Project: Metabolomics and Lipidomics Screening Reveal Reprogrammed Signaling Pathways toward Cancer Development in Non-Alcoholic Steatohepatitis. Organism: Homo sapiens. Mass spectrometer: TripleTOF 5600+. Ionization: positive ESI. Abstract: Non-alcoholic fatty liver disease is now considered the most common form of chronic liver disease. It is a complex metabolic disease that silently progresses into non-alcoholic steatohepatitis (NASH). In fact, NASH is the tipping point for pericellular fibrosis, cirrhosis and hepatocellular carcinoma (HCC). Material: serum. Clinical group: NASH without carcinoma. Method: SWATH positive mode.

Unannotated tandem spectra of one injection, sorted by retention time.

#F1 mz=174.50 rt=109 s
# Peak m/z	RA
57.034	0.09
58.065	0.21
59.064	0.25
60.081	0.18
69.033	0.09
70.065	0.81
80.948	0.39
82.945	0.11
84.080	0.30
85.028	0.45
102.092	0.17
103.039	0.19
110.072	0.14
116.070	0.10
118.087	0.91
130.087	0.24
143.119	0.27
144.115	0.08
145.053	0.14
157.098	0.32
158.102	0.12
160.098	0.26
162.053	0.10
162.113	1.00
163.060	0.10
163.118	0.11
166.087	0.29
171.077	0.11

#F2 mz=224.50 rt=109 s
# Peak m/z	RA
70.066	0.02
80.949	0.13
82.946	0.04
90.978	0.09
96.923	0.02
104.994	0.03
135.005	0.03
144.103	1.00
145.106	0.09
149.025	0.03
158.964	0.03
160.098	0.03
162.051	0.04
191.040	0.03
203.053	0.47
204.058	0.13
205.159	0.05
219.175	0.03

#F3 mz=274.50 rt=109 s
# Peak m/z	RA
80.949	0.96
82.946	0.30
90.977	0.16
96.923	0.09
104.994	0.14
135.004	0.20
138.907	0.11
140.905	0.06
144.104	0.17
149.025	0.70
150.026	0.11
158.966	0.09
160.036	0.08
162.052	0.37
165.014	0.13
174.017	0.05
191.042	0.05
196.866	0.08
198.866	0.07
203.055	1.00
204.058	0.11
205.079	0.07
206.896	0.06
216.924	0.13
221.019	0.05
225.036	0.16
226.955	0.07
258.112	0.08

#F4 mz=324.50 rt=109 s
# Peak m/z	RA
80.948	0.37
82.945	0.14
90.977	0.06
96.923	0.07
134.020	0.05
135.003	0.13
138.907	0.10
140.902	0.07
158.964	0.06
160.036	0.06
162.051	0.21
164.030	0.04
164.923	0.06
172.979	0.06
174.012	0.04
191.040	0.13
196.866	0.08
198.864	0.05
203.054	1.00
204.057	0.11
206.894	0.06
208.893	0.04
216.923	0.17
218.921	0.05
219.028	0.04
256.819	0.05
301.142	0.05
302.131	0.04

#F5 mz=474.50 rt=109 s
# Peak m/z	RA
80.947	0.41
82.944	0.16
135.004	0.17
162.051	0.40
191.042	0.22
196.865	0.51
198.862	0.48
203.054	0.51
206.896	0.27
208.892	0.20
216.924	1.00
218.919	0.31
221.086	0.17
226.952	0.45
232.900	0.20
254.826	0.40
256.823	0.60
258.820	0.26
280.094	0.18
312.784	0.28
314.783	0.54
316.779	0.33
318.969	0.17
341.018	0.36
342.022	0.20
429.091	0.24
445.126	0.30
446.130	0.17

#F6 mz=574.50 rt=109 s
# Peak m/z	RA
80.949	0.19
96.923	0.18
135.005	0.19
162.052	0.48
191.041	0.21
196.867	0.41
198.863	0.43
200.860	0.19
203.055	0.56
206.895	0.29
208.892	0.28
216.924	0.55
218.919	0.20
226.952	0.24
232.898	0.23
254.825	0.55
256.823	1.00
258.819	0.61
266.850	0.19
272.798	0.19
279.968	0.16
280.095	0.25
354.896	0.18
370.742	0.23
372.739	0.39
374.737	0.35
392.797	0.17
516.768	0.17

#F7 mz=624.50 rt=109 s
# Peak m/z	RA
135.004	0.24
162.051	0.34
191.042	0.29
196.868	0.27
198.864	0.41
203.053	0.54
208.894	0.22
216.924	0.49
226.951	0.22
254.825	0.81
256.823	1.00
258.820	0.43
272.798	0.21
314.782	0.25
355.070	0.37
372.741	0.29
374.734	0.29
428.702	0.38
430.703	0.63
432.694	0.52
434.695	0.26
446.676	0.25
488.656	0.24
490.655	0.37
492.657	0.22
610.185	0.56
611.187	0.22
612.185	0.32

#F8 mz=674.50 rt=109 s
# Peak m/z	RA
162.052	0.28
191.043	0.29
196.866	0.24
198.863	0.24
203.054	1.00
216.922	0.48
219.029	0.22
226.952	0.37
232.901	0.25
254.826	0.70
256.823	0.81
258.821	0.43
280.094	0.22
314.780	0.23
316.779	0.22
372.740	0.41
374.736	0.28
383.121	0.24
402.824	0.23
430.706	0.24
432.699	0.34
486.662	0.25
488.657	0.64
490.650	0.87
537.852	0.26
548.613	0.28
664.757	0.22
672.764	0.25

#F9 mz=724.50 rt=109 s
# Peak m/z	RA
191.041	0.17
203.054	1.00
216.924	0.29
219.028	0.22
254.823	0.17
256.825	0.26
280.096	0.14
372.742	0.23
374.738	0.16
383.114	0.29
428.698	0.13
430.704	0.25
432.701	0.23
490.658	0.15
520.731	0.15
526.787	0.13
544.630	0.15
546.620	0.23
548.612	0.23
550.612	0.24
562.594	0.18
591.915	0.13
596.758	0.14
682.504	0.15
702.658	0.14
712.687	0.16
714.688	0.15
722.707	0.14

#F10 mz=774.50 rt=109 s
# Peak m/z	RA
203.054	0.79
254.826	0.36
256.824	0.40
372.744	0.34
430.699	0.54
432.695	0.64
488.655	0.75
490.656	0.84
492.657	0.51
546.612	0.66
548.616	0.82
550.612	0.72
552.610	0.34
564.589	0.45
604.569	0.80
606.571	1.00
608.569	0.76
610.559	0.45
622.548	0.40
624.546	0.39
662.534	0.54
664.521	0.78
666.527	0.76
668.534	0.52
680.499	0.41
682.496	0.42
722.488	0.47
724.485	0.46

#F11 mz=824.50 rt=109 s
# Peak m/z	RA
203.054	1.00
219.026	0.25
383.116	0.47
430.699	0.22
490.653	0.27
548.614	0.30
550.606	0.23
606.573	0.21
608.576	0.23
662.533	0.27
664.532	0.45
666.522	0.46
668.526	0.25
670.519	0.23
684.496	0.19
722.495	0.19
778.461	0.26
780.451	0.39
782.442	0.61
784.441	0.35
786.442	0.21
800.458	0.22
802.405	0.22
804.416	0.30
806.457	0.20
812.393	0.25
814.711	0.23
818.402	0.19

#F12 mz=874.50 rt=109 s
# Peak m/z	RA
203.053	1.00
219.028	0.28
383.112	0.74
564.581	0.19
664.537	0.22
672.571	0.23
676.535	0.24
680.505	0.34
682.500	0.38
684.498	0.28
688.553	0.22
702.555	0.19
738.460	0.22
778.443	0.29
780.445	0.75
782.445	0.64
784.447	0.52
796.423	0.33
798.419	0.35
800.417	0.38
802.409	0.27
804.429	0.19
832.589	0.31
859.535	0.23
860.538	0.23
861.548	0.37
862.567	0.24
872.643	0.27
